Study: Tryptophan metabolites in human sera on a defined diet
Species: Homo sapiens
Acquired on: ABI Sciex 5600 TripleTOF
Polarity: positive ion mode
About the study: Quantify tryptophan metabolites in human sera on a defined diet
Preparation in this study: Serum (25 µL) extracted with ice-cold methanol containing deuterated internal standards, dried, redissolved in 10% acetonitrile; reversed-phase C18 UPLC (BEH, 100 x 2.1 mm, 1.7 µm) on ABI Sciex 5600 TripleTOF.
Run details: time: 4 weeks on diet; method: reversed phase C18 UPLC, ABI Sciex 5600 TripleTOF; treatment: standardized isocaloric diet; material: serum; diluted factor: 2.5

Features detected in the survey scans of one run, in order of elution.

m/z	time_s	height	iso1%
276.261	814	1.1e2	-
227.187	817	6.3e2	-
367.285	817	2.7e2	-
55.011	817	2.6e2	-
95.093	817	1.2e2	-
269.239	819	4.4e2	-
340.324	819	4.3e2	-
361.313	819	3.3e2	-
365.233	819	2.7e2	-
300.180	819	1.8e2	-
472.369	821	6.5e2	65
124.097	821	4.4e2	-
197.173	821	3.1e2	-
339.322	821	2.9e2	-
209.175	821	1.9e2	-
295.295	826	6.9e2	-
244.217	826	6.8e2	-
450.351	826	6.1e2	-
439.831	826	6.0e2	-
428.336	826	6.0e2	56
436.851	826	4.9e2	-
226.205	826	4.6e2	-
358.346	826	4.0e2	24
53.016	826	3.7e2	-
329.268	826	1.8e2	-
417.846	826	1.6e2	-
175.164	826	1.5e2	-
163.163	826	1.0e2	-
151.126	826	8.1e1	-
235.194	828	4.4e2	-
123.126	828	3.2e2	-
237.211	828	2.2e2	-
81.076	828	2.0e2	-
336.289	833	8.0e2	-
443.399	833	7.9e2	-
271.220	833	5.6e2	-
459.410	833	3.3e2	-
423.821	833	2.5e2	-
431.440	833	1.9e2	-
391.295	833	1.8e2	-
